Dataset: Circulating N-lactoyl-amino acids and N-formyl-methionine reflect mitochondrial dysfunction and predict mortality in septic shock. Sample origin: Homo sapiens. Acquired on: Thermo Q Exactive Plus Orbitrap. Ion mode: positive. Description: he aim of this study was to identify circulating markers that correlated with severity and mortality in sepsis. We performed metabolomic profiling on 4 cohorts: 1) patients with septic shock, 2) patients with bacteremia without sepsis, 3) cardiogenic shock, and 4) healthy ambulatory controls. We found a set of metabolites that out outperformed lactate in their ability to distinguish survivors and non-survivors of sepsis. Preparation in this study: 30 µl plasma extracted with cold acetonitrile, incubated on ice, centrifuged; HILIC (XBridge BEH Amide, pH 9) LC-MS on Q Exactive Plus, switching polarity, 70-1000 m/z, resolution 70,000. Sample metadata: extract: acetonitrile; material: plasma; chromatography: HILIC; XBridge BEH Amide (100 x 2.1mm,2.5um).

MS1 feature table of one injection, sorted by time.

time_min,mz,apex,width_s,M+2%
4.37,258.074,1.6e5,7,-
4.37,215.064,1.4e5,6,-
4.37,159.113,1.1e5,8,-
4.37,224.101,1.1e5,8,-
4.37,709.119,9.8e4,5,-
4.37,98.071,9.2e4,20,-
4.37,606.348,7.3e4,6,-
4.37,495.046,6.9e4,6,-
4.37,288.181,5.2e4,13,-
4.37,546.254,5.1e4,8,-
4.37,767.077,4.3e4,5,-
4.37,162.021,3.8e4,6,-
4.37,115.095,3.4e4,12,-
4.39,122.081,9.1e5,13,-
4.39,304.161,7.1e5,6,-
4.39,88.076,4.0e5,69,-
4.39,637.355,2.5e5,7,-
4.39,632.400,2.3e5,6,-
4.39,413.017,1.9e5,7,-
4.39,615.374,1.5e5,7,-
4.39,247.106,1.3e5,6,-
4.39,403.320,1.3e5,6,-
4.39,144.066,1.3e5,7,-
4.39,203.116,1.2e5,10,-
4.39,385.310,1.1e5,6,-
4.39,659.337,9.2e4,7,-
4.39,200.997,8.0e4,25,-
4.39,597.363,7.2e4,5,-
4.39,435.000,6.5e4,7,-
4.39,158.129,5.4e4,8,-
4.39,137.071,4.1e4,22,-
4.39,135.044,4.0e4,6,-
4.39,154.085,3.8e4,5,-
4.39,217.107,3.6e4,16,-
4.41,100.076,1.1e6,5,-
4.41,284.064,5.1e5,6,-
4.41,160.097,4.2e5,5,-
4.41,165.014,1.8e5,8,-
4.41,182.081,1.3e5,12,-
4.41,124.076,1.1e5,10,-
4.41,746.468,9.9e4,7,-
4.41,140.037,9.3e4,5,-
4.41,159.149,9.0e4,11,-
4.41,237.087,6.8e4,7,-
4.41,279.134,6.7e4,7,-
4.41,129.055,4.4e4,5,-
4.41,195.024,4.3e4,10,-
4.41,234.087,3.5e4,11,-
4.41,171.077,3.3e4,14,-
4.43,144.066,5.5e5,5,-
4.43,199.063,5.3e5,6,-
4.43,134.106,4.9e5,6,-
4.43,221.092,4.7e5,7,-
4.43,228.994,2.2e5,8,-
4.43,243.074,1.7e5,6,-
4.43,220.108,1.5e5,30,-
4.43,274.165,9.8e4,6,-
4.43,134.118,9.2e4,20,-
4.43,382.071,7.9e4,7,-
4.43,141.066,7.2e4,16,-
4.43,219.135,6.4e4,12,-
4.43,348.238,5.6e4,6,-
4.43,282.133,5.5e4,6,-
4.43,218.093,5.4e4,21,-
4.43,97.065,4.7e4,8,-
4.43,164.071,4.2e4,10,-
4.43,261.077,4.2e4,10,-
4.43,495.237,4.0e4,5,-
4.43,180.087,3.3e4,16,-
4.45,176.066,1.0e6,7,-
4.45,221.045,7.7e5,6,-
4.45,80.049,5.3e5,27,-
4.45,152.068,4.7e5,6,-
4.45,174.050,3.1e5,6,-
4.45,158.081,2.2e5,6,-
4.45,87.093,1.9e5,7,-
4.45,353.192,1.9e5,8,-
4.45,131.084,1.7e5,6,-
4.45,329.142,1.6e5,5,-
4.45,275.124,1.4e5,6,-
4.45,197.078,1.3e5,5,-
4.45,188.128,1.3e5,6,-
4.45,297.106,1.3e5,6,-
4.45,337.176,1.3e5,10,-
4.45,156.065,1.2e5,6,-
4.45,82.065,1.1e5,6,-
4.45,82.945,8.3e4,12,-
4.45,115.075,8.0e4,6,-
4.45,127.050,7.5e4,7,-
4.45,237.019,7.4e4,5,-
4.45,98.060,6.1e4,16,-
4.45,88.103,6.1e4,6,-
4.45,192.040,6.0e4,6,-
4.45,263.056,5.3e4,11,-
4.45,258.069,4.9e4,8,-
4.45,446.135,4.6e4,20,-
4.45,111.092,3.6e4,21,-
4.47,172.097,7.6e5,6,-
4.47,72.081,2.7e5,10,-
4.47,157.072,1.0e5,6,-
4.47,171.113,9.5e4,8,-
4.47,324.080,8.7e4,6,-
4.47,96.044,7.3e4,14,-
4.47,174.076,5.9e4,6,-
4.47,216.058,5.0e4,6,-
4.47,96.922,4.1e4,13,-
4.47,196.058,3.5e4,5,-
4.47,155.082,3.3e4,14,-
4.47,203.081,3.3e4,6,-
4.47,88.112,3.3e4,7,-
4.49,86.060,6.9e5,7,-
4.49,186.112,3.8e5,6,-
4.49,192.123,3.8e5,6,-
4.49,129.102,3.6e5,7,-
4.49,186.076,3.2e5,11,-
4.49,138.055,2.7e5,11,-
4.49,162.112,2.6e5,6,-
4.49,538.149,1.1e5,8,-
4.49,120.066,1.0e5,7,-
4.49,194.079,9.0e4,6,-
4.49,99.067,8.6e4,14,-
4.49,73.076,7.3e4,19,-
4.49,338.077,5.0e4,7,-
4.49,277.116,4.9e4,5,-
4.49,247.079,3.5e4,6,-
4.51,122.081,9.2e5,7,-
4.51,204.087,8.6e5,11,-
4.51,162.076,6.3e5,6,-
4.51,184.058,6.2e5,6,-
4.51,206.040,4.0e5,6,-
4.51,230.139,2.8e5,6,-
4.51,128.071,2.6e5,10,-
4.51,118.123,2.5e5,19,-
4.51,359.124,2.0e5,20,-
4.51,126.055,1.3e5,12,-
4.51,465.169,1.2e5,5,-
4.51,349.110,8.6e4,6,-
4.51,192.102,7.6e4,5,-
4.51,76.039,7.1e4,10,-
4.51,434.165,3.6e4,5,-
4.53,139.050,8.5e5,5,-
4.53,262.038,6.6e5,8,-
4.53,114.055,6.4e5,6,-
4.53,128.954,3.8e5,7,-
4.53,132.066,3.5e5,4,-
4.53,306.002,3.3e5,5,-
4.53,284.020,1.2e5,5,-
4.53,144.928,7.7e4,7,-
4.53,288.087,6.1e4,7,-
4.53,375.098,5.7e4,10,-
4.53,302.038,4.4e4,5,-
4.55,194.022,7.1e5,5,-
4.55,222.097,5.0e5,11,-
4.55,102.055,4.4e5,7,-
4.55,154.047,3.2e5,4,-
4.55,85.028,3.0e5,6,-
4.55,203.053,2.8e5,6,-
4.55,148.114,2.4e5,7,-
4.55,243.139,2.1e5,5,-
4.55,217.118,1.8e5,4,-
4.55,87.026,1.3e5,5,-
4.55,148.043,1.3e5,5,-
4.55,283.140,1.1e5,5,-
4.55,240.121,1.1e5,5,-
4.55,151.056,9.4e4,5,-
4.55,90.091,9.1e4,18,-
4.55,408.099,8.8e4,8,-
4.55,159.065,7.7e4,5,-
4.55,127.087,4.1e4,18,-
4.57,390.009,7.9e5,5,-
4.57,433.999,5.2e5,4,-
4.57,457.161,2.4e5,5,-
4.57,508.138,1.9e5,5,-
4.57,163.053,1.8e5,6,-
4.57,302.196,1.6e5,11,-
4.57,220.151,1.0e5,5,-
4.57,161.063,1.0e5,5,-
4.57,102.037,7.9e4,5,-
4.59,744.177,5.5e5,4,-
4.59,386.116,8.8e4,6,-
4.61,125.004,1.0e6,7,-
4.61,156.022,6.4e5,6,-
4.61,167.027,6.3e5,7,-
4.61,120.281,3.1e5,7,-
4.61,463.122,2.9e5,7,-
4.61,243.065,2.9e5,9,-
4.61,352.053,2.7e5,7,-
4.61,139.032,2.6e5,5,-
4.61,368.048,2.4e5,8,-
4.61,140.017,2.0e5,13,-
4.61,112.021,1.8e5,7,-
4.61,211.028,1.6e5,6,-
4.63,876.168,1.1e6,5,-
4.63,258.024,1.1e6,7,-
4.63,126.012,1.0e6,7,-
4.63,324.058,7.7e5,7,-
4.63,961.757,6.3e5,5,-
4.63,491.114,5.7e5,7,-
4.63,227.005,5.3e5,6,-
4.63,239.091,4.6e5,5,-
4.63,183.033,4.1e5,8,-
4.63,832.177,3.8e5,5,-
4.63,184.528,3.7e5,7,-
4.63,364.252,3.5e5,5,-
4.63,74.096,2.8e5,67,-
4.63,140.999,2.8e5,5,-
4.63,485.123,2.8e5,7,-
4.63,85.088,2.6e5,6,-
4.63,182.025,2.3e5,7,-
4.63,145.049,1.5e5,9,-
4.63,219.075,1.4e5,7,-
4.63,117.389,9.8e4,6,-
4.65,732.185,7.2e5,9,-
4.65,972.249,5.3e5,7,-
4.65,262.178,5.2e5,4,-
4.65,156.011,3.1e5,8,-
4.65,273.203,2.6e5,6,-
4.65,198.525,2.4e5,7,-
4.65,260.150,1.0e5,9,-
4.65,205.086,1.0e5,9,-
4.65,93.022,9.3e4,13,-
4.67,182.058,7.6e5,6,-
4.67,156.042,5.4e5,8,-
4.67,325.152,3.5e5,5,-
4.67,273.121,3.1e5,5,-
4.67,328.139,2.8e5,13,-
4.67,118.789,8.5e4,8,-
4.69,743.177,9.8e5,6,-
4.69,744.677,3.7e5,9,-
4.69,751.163,1.5e5,4,-
4.69,143.164,1.0e5,12,-
4.71,503.616,6.7e5,9,-
4.71,845.688,3.2e5,4,-
4.71,920.131,1.5e5,11,-
4.71,521.085,1.5e5,5,-
4.73,104.110,9.2e5,11,-
4.73,178.086,7.8e5,6,-
4.73,98.097,3.4e5,6,-
4.73,440.006,2.5e5,7,-
4.73,144.119,1.9e5,6,-
4.73,90.091,1.3e5,26,-
4.73,511.102,1.0e5,7,-
4.73,724.110,7.3e4,5,-
4.75,708.135,8.0e5,6,-
4.75,605.625,7.9e5,5,-
4.75,94.065,5.6e5,7,-
4.75,177.135,4.7e5,6,-
4.75,203.151,3.7e5,7,-
4.75,686.154,2.0e5,6,-
4.75,386.117,1.8e5,11,-
4.75,693.160,1.8e5,5,-
4.75,913.157,1.3e5,5,-
4.77,179.005,7.7e5,6,-
4.77,105.104,7.3e5,7,-
4.77,293.057,4.8e5,7,-
4.77,271.075,4.2e5,11,-
4.77,402.077,4.0e5,5,-
4.77,244.079,3.2e5,8,-
4.77,148.114,2.5e5,7,-
4.77,228.010,2.5e5,7,-
4.77,258.109,2.2e5,5,-
4.77,200.128,2.0e5,9,-
4.77,427.024,1.9e5,5,-
4.77,419.623,1.8e5,7,-
4.77,358.113,1.8e5,5,-
4.77,677.653,1.8e5,5,-
4.77,226.045,1.7e5,5,-
4.77,126.066,1.6e5,6,-
4.77,483.172,1.4e5,9,-
4.77,233.063,1.3e5,6,-
4.77,408.099,1.2e5,5,-
4.77,132.044,1.2e5,6,-
4.77,350.120,1.1e5,8,-
4.77,108.044,1.0e5,11,-
4.77,207.059,9.9e4,5,-
4.77,103.530,9.8e4,6,-
4.77,104.689,8.7e4,5,-
4.77,222.098,8.0e4,5,-
4.77,200.997,7.6e4,18,-
4.77,326.087,7.0e4,9,-
4.77,329.080,6.9e4,5,-
4.77,211.028,6.1e4,6,-
4.79,91.054,9.3e5,7,-
4.79,180.049,8.5e5,6,-
4.79,396.069,6.8e5,6,-
4.79,95.049,6.0e5,6,-
4.79,391.102,4.3e5,8,-
4.79,286.128,3.8e5,6,-
4.79,118.065,3.1e5,8,-
4.79,438.234,2.9e5,5,-
4.79,121.065,2.5e5,5,-
4.79,183.078,2.2e5,7,-
4.79,168.044,1.8e5,5,-
4.79,196.023,1.7e5,5,-
4.79,246.095,1.5e5,5,-
4.79,351.063,1.5e5,6,-
4.79,408.073,1.4e5,5,-
4.79,201.160,1.3e5,6,-
4.79,103.054,1.2e5,6,-
4.79,349.073,1.1e5,6,-
4.79,277.090,1.1e5,4,-
4.79,113.060,1.1e5,8,-
4.79,101.071,9.7e4,8,-
4.79,178.036,7.6e4,7,-
4.79,150.055,7.2e4,7,-
4.80,372.066,1.0e6,6,-
4.80,348.069,2.6e5,7,-
4.80,166.087,2.6e5,14,-
4.80,416.166,1.8e5,7,-
4.80,134.118,1.8e5,13,-
4.80,852.191,1.8e5,5,-
4.80,311.074,1.6e5,5,-
4.80,273.145,1.0e5,5,-
4.82,699.162,1.1e6,5,-
4.82,387.150,6.2e5,8,-
4.82,721.143,6.2e5,5,-
4.82,196.108,4.6e5,5,-
4.82,139.052,1.7e5,5,-
4.82,187.108,1.0e5,11,-
4.82,245.150,7.7e4,11,-
4.82,157.975,6.2e4,13,-
4.82,115.051,6.1e4,15,-
4.84,404.617,1.0e6,7,-
4.84,463.137,2.9e5,6,-
4.84,449.176,2.7e5,6,-
4.84,72.079,2.3e5,5,-
4.84,136.043,2.1e5,6,-
4.84,175.072,1.9e5,6,-
4.84,477.153,1.5e5,6,-
4.84,388.135,1.2e5,6,-
4.84,194.102,8.8e4,11,-
4.84,118.790,7.0e4,12,-
4.86,119.016,1.1e6,7,-
4.86,119.083,8.3e5,3,-
4.86,497.081,6.3e5,5,-
4.86,188.103,5.4e5,7,-
4.86,372.140,4.3e5,5,-
4.86,118.044,4.2e5,7,-
4.86,159.113,4.2e5,7,-
4.86,802.195,4.1e5,5,-
4.86,201.984,3.7e5,7,-
4.86,118.093,3.2e5,6,-
4.86,222.079,2.8e5,5,-
4.86,72.083,2.6e5,6,-
4.86,459.198,2.0e5,7,-
4.86,118.104,1.9e5,6,-
4.86,73.078,1.7e5,7,-
4.86,114.055,1.3e5,13,-
4.86,105.113,1.3e5,3,-
4.86,256.300,1.2e5,60,-
4.86,134.060,1.1e5,9,-
4.86,337.142,1.1e5,8,-
4.86,157.097,1.1e5,7,-
4.86,493.181,1.1e5,6,-
4.86,117.389,1.0e5,8,-
4.86,171.113,9.8e4,6,-
4.86,111.294,9.2e4,5,-
4.86,512.138,8.2e4,7,-
4.86,137.063,8.2e4,5,-
4.86,72.060,8.2e4,5,-
4.86,237.087,8.1e4,8,-
4.86,72.101,7.7e4,6,-
4.86,172.072,6.0e4,11,-
4.86,76.039,5.7e4,21,-
4.88,74.024,8.0e5,6,-
4.88,80.049,5.8e5,35,-
4.88,373.160,4.5e5,9,-
4.88,454.601,4.2e5,6,-
4.88,725.129,3.8e5,3,-
4.88,118.071,2.7e5,5,-
4.88,162.050,2.3e5,11,-
4.88,98.035,2.2e5,9,-
4.88,600.114,2.1e5,6,-
4.88,147.076,1.8e5,8,-
4.88,260.161,1.6e5,6,-
4.88,172.097,1.4e5,9,-
4.88,428.069,1.4e5,5,-
4.88,204.087,1.3e5,13,-
4.88,161.094,1.1e5,5,-
4.88,186.076,9.1e4,8,-
4.88,140.071,8.2e4,11,-
4.88,408.180,5.0e4,8,-
4.88,307.096,4.6e4,5,-
4.90,104.082,5.5e5,7,-
4.90,773.077,5.3e5,5,-
4.90,130.050,4.8e5,6,-
4.90,108.011,3.3e5,6,-
4.90,167.049,3.2e5,6,-
4.90,493.130,3.0e5,5,-
4.90,188.128,2.3e5,6,-
4.90,129.066,2.3e5,18,-
4.90,127.021,2.2e5,5,-
4.90,850.143,1.8e5,5,-
4.90,143.049,1.6e5,6,-
4.90,137.027,1.5e5,5,-
4.90,115.061,1.5e5,6,-
4.90,120.102,1.4e5,6,-
4.90,118.095,1.4e5,5,-
4.90,975.157,1.4e5,5,-
4.90,99.067,1.3e5,19,-
